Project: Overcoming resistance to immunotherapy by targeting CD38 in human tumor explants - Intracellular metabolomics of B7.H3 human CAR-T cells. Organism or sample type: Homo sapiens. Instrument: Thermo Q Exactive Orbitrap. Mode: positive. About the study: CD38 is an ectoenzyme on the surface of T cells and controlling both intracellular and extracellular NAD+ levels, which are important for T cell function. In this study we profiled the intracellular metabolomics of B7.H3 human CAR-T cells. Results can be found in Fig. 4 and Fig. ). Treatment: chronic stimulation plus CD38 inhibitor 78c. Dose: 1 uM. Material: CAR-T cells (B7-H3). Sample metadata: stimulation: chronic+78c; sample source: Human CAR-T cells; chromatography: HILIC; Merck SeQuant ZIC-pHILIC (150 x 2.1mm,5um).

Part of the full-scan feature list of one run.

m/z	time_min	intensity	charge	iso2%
238.045	9.76	2.7e6	-	-
216.063	9.78	1.1e7	1	-
102.055	9.78	7.6e6	-	-
84.045	9.78	6.8e6	-	-
136.064	9.80	3.9e6	-	-
148.061	9.85	2.1e8	1	1
130.050	9.85	6.2e7	1	1
154.075	9.85	1.9e7	-	-
84.045	9.85	1.0e7	1	-
102.055	9.85	8.0e6	1	-
125.000	9.85	3.7e6	-	-
184.074	9.87	6.6e8	1	1
262.051	9.87	3.2e7	1	3
367.140	9.87	5.3e6	1	-
206.056	9.89	9.0e6	1	-
184.066	9.91	4.6e6	-	-
125.071	9.93	4.1e6	1	-
184.067	9.93	3.9e6	-	-
273.120	10.03	9.5e6	1	-
134.045	10.05	8.8e6	1	-
139.056	10.05	4.7e6	-	-
230.114	10.07	1.2e7	-	-
104.071	10.07	2.7e6	-	-
173.021	10.09	2.8e6	-	-
321.093	10.11	1.7e7	1	2
428.037	10.11	4.1e6	1	-
132.102	10.12	1.3e7	-	-
125.071	10.12	3.7e6	-	-
104.107	10.18	7.4e6	-	-
489.116	10.20	8.4e6	1	3
166.071	10.26	3.0e8	1	1
132.102	10.26	1.1e7	-	-
120.066	10.26	8.5e6	1	-
104.071	10.26	2.7e6	-	-
248.124	10.32	1.0e7	1	1
230.066	10.43	1.0e7	1	1
231.098	10.51	3.8e6	-	-
104.071	10.53	3.7e6	-	-
260.077	10.55	4.3e6	1	-
241.031	10.57	3.6e6	1	9
249.046	10.59	1.6e7	-	-
155.082	10.59	5.6e6	-	-
275.088	10.63	3.6e6	1	-
207.062	10.70	2.7e6	1	-
172.024	10.78	7.2e6	1	-
128.034	10.80	7.9e6	1	-
118.086	10.80	5.9e6	-	-
260.197	10.80	3.2e6	1	-
347.072	10.90	3.3e6	-	-
136.062	10.90	3.0e6	-	-
508.004	10.92	1.8e7	1	3
132.102	10.92	9.4e6	-	-
230.114	10.92	5.0e6	-	-
337.172	11.05	1.1e7	1	2
132.102	11.15	9.5e6	-	-
130.159	11.25	2.7e6	-	-
136.062	11.27	6.7e6	1	-
184.108	11.42	8.0e6	1	-
236.124	11.48	2.7e6	1	-
709.793	11.54	2.7e6	-	-
709.936	11.56	3.9e6	-	-
710.079	11.56	3.4e6	-	-
177.087	11.68	2.0e7	1	1
710.222	11.70	3.0e6	-	-
171.113	11.85	3.6e6	-	-
347.073	11.93	5.8e6	1	3
184.108	11.93	3.5e6	-	-
307.077	11.95	4.4e6	1	-
171.113	12.15	3.6e6	-	-
171.113	12.44	3.8e6	-	-
132.102	12.56	8.2e6	-	-
116.071	12.56	4.0e6	1	-
133.097	12.56	3.4e6	1	-
161.129	12.76	3.8e6	-	-
171.113	12.94	3.8e6	-	-
101.071	13.21	9.0e6	-	-
145.061	13.31	3.9e6	-	-
177.087	13.37	3.4e7	1	1
101.071	13.41	3.3e7	-	-
246.181	13.41	3.6e6	1	-
130.087	13.51	2.5e6	1	-
101.071	13.55	4.3e7	-	-
147.113	13.57	4.8e6	1	-
155.127	13.65	2.2e7	-	-
137.104	13.65	1.2e7	-	-
218.187	13.65	2.7e6	1	-
101.071	13.67	4.0e7	-	-
132.102	13.71	7.7e6	-	-
171.113	13.79	3.8e6	-	-
175.119	13.84	1.9e7	-	-
130.159	13.94	2.8e6	-	-
175.119	14.06	1.4e8	1	-
100.087	14.08	1.5e7	1	-
132.102	14.08	5.4e6	-	-
130.159	14.08	2.9e6	-	-
185.128	14.16	1.2e8	-	-
184.124	14.16	6.0e6	-	-
132.102	15.23	7.5e6	-	-
89.071	15.23	2.9e6	1	-
132.102	15.43	7.4e6	-	-
